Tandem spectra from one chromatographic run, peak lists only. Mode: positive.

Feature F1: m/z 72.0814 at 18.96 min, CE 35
# mass/charge;int
55.0550;12.2
57.0581;3.6
72.0815;100.0

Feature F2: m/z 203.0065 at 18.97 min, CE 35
# mass/charge;int
53.9753;4.6
79.0401;4.7
82.0143;5.7
95.0793;5.3
100.0248;78.1
104.9543;5.8
118.0351;56.5
128.9537;36.6
141.0507;8.2
144.9277;11.1
156.9676;10.2
156.9747;30.5
161.0962;11.1
171.1106;5.3
174.9852;35.5
179.9812;59.3
179.9907;91.1
180.0115;7.4
180.0202;6.5
192.9121;5.2
197.9918;100.0
198.0015;73.3
203.0070;16.1

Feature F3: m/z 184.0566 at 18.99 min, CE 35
# mass/charge;int
69.0706;3.4
79.9809;4.3
100.0250;10.4
117.0511;40.7
118.0350;24.1
119.9877;13.1
119.9950;8.6
120.0328;5.5
135.0618;30.7
135.0669;4.7
136.0457;27.1
136.9962;26.5
137.9712;7.5
137.9975;100.0
143.0036;4.1
143.0302;20.0
143.0485;18.1
155.0068;40.5
156.0080;80.4
160.0131;7.5
161.0136;36.4
161.0408;57.1
161.0590;19.9
166.8500;3.6
178.0229;10.8
179.0238;51.5
179.0512;23.4
184.0576;6.6

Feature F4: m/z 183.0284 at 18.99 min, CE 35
# mass/charge;int
118.9862;3.3
135.9918;3.4
135.9998;4.4
136.9964;77.1
154.0104;4.4
155.0069;100.0
160.0123;32.7
178.0229;52.9
183.0286;4.8

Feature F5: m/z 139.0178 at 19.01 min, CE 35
# mass/charge;int
56.9656;100.0
69.9225;4.5
84.9243;4.8
97.9920;12.3
115.0532;4.3
116.0022;16.4

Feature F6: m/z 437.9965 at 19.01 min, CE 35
# mass/charge;int
89.0602;32.3
136.8215;25.9
211.0016;33.2
234.0164;30.1
274.9602;100.0
300.7981;33.0
308.0927;32.5

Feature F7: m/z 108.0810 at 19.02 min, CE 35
# mass/charge;int
63.9286;1.6
79.0859;1.9
108.0811;100.0

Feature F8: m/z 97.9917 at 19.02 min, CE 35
# mass/charge;int
56.9656;100.0

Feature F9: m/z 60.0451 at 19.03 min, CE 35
# mass/charge;int
60.0452;100.0
60.0582;16.7
60.0645;50.5

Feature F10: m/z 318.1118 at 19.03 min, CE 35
# mass/charge;int
146.0662;3.6
201.0063;6.5
219.0169;10.4
221.0709;3.5
230.0328;11.8
248.0437;50.9
254.0329;23.9
268.0488;7.5
270.0641;21.8
272.0434;15.4
272.0800;18.3
277.0855;3.7
286.0590;6.1
288.0747;16.6
290.0904;75.3
293.0803;5.4
294.9374;3.3
295.0960;70.0
313.1064;100.0
318.1119;20.7

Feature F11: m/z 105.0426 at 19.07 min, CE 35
# mass/charge;int
57.0557;82.7
95.0034;100.0

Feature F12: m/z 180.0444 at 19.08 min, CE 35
# mass/charge;int
56.9656;91.6
97.9918;62.5
116.0022;83.9
134.0126;100.0
134.9991;6.8
139.0179;6.5
152.0230;20.9
153.0094;8.8
156.9809;3.6
157.0285;9.5
158.0149;3.5
174.9918;7.3
176.0256;5.0

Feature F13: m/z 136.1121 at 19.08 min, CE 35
# mass/charge;int
121.0887;1.4
136.1121;100.0

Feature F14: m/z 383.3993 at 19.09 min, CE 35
# mass/charge;int
96.9133;17.7
111.1527;18.6
181.0341;20.7
244.0565;18.9
248.9467;26.1
266.9573;100.0
267.9598;20.8
289.9733;34.1
308.9352;23.0
336.9218;22.3

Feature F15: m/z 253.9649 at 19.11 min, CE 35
# mass/charge;int
212.9383;88.3
214.2561;19.2
214.2692;12.8
230.9487;100.0
248.9470;29.2
253.9646;21.9

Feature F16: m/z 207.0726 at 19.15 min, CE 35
# mass/charge;int
75.8914;7.1
82.9366;9.0
89.9582;7.2
100.0248;31.2
118.0351;35.2
120.0146;13.0
143.0302;100.0
159.0313;8.2
161.0408;26.5
161.9956;7.3
166.0462;13.1

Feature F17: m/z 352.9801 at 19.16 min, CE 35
# mass/charge;int
67.0066;11.5
75.9531;10.2
76.0099;13.9
83.1015;9.8
89.8945;10.7
137.9540;10.5
192.9895;74.5
211.0001;53.2
214.2318;100.0
214.2447;43.2
216.0049;52.2
234.0163;37.9
239.0215;16.0
314.0006;10.5
329.9537;10.5
332.2704;11.3

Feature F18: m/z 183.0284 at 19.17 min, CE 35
# mass/charge;int
118.9862;3.7
136.0000;4.1
136.9965;77.8
142.0515;4.0
154.0103;4.4
155.0070;100.0
160.0125;34.1
160.0628;3.1
178.0230;56.1
183.0282;4.5

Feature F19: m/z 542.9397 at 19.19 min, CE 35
# mass/charge;int
91.0781;36.8
149.9970;43.5
214.1359;46.8
250.9799;100.0
273.9947;84.2
290.9597;43.4
291.9604;43.7
294.9551;42.6

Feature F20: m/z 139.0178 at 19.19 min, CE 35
# mass/charge;int
56.9656;100.0
96.0653;5.7
96.0688;5.1
97.9918;15.6
106.1372;5.4
116.0023;16.8
133.9618;5.6
134.0130;9.8

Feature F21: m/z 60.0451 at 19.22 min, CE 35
# mass/charge;int
60.0452;100.0
60.0582;14.0
60.0645;41.8

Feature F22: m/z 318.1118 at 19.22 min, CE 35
# mass/charge;int
128.0559;4.0
201.0065;4.5
219.0174;10.8
230.0333;12.1
248.0439;49.3
254.0333;23.6
268.0489;6.9
270.0646;18.7
271.0596;3.3
272.0439;15.2
272.0794;13.1
277.0866;3.7
286.0584;3.1
288.0752;15.7
290.0906;67.8
295.0960;70.7
313.1063;100.0
318.1122;19.6

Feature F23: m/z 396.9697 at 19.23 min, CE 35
# mass/charge;int
59.9354;25.6
118.0738;29.2
192.9896;96.7
209.9774;25.6
211.0001;95.0
216.0054;100.0
219.1100;24.3
226.9557;33.7
234.0162;61.7
239.0213;42.4
278.7968;29.6
313.6662;28.6
370.8968;47.6
377.4176;28.2
386.7513;28.2
386.7791;31.9

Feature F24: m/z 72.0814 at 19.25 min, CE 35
# mass/charge;int
55.0550;11.1
57.0581;3.0
72.0815;100.0

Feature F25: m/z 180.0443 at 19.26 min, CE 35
# mass/charge;int
56.9656;80.4
97.9918;50.2
116.0022;70.8
134.0126;100.0
134.9989;8.2
139.0181;5.8
152.0230;19.3
153.0095;7.4
156.9809;3.7
157.0284;11.6
174.9916;5.2

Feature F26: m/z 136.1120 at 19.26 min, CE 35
# mass/charge;int
121.0888;1.2
136.1121;100.0

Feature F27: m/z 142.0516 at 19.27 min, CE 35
# mass/charge;int
96.0530;43.0
100.0247;21.0
101.0257;100.0
118.0346;27.9
119.0318;16.9
119.0361;75.5
136.9962;94.0

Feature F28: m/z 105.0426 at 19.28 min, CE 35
# mass/charge;int
87.0560;70.2
95.0498;100.0

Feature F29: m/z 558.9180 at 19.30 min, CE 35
# mass/charge;int
125.0167;68.2
131.0079;59.1
266.9576;100.0
269.1208;70.2
279.9621;63.1
299.7635;63.7

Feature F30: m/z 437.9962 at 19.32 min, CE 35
# mass/charge;int
75.8999;7.4
82.8840;7.8
86.8797;6.3
191.9487;7.1
200.1250;7.4
214.2694;100.0
216.0052;11.1
239.1496;8.3
240.8059;7.4
263.7758;7.4
274.9592;19.6
326.8860;8.8
380.3993;10.2

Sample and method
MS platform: Q Exactive
Run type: pooled QC
Method: HILIC positive mode DDA
Sample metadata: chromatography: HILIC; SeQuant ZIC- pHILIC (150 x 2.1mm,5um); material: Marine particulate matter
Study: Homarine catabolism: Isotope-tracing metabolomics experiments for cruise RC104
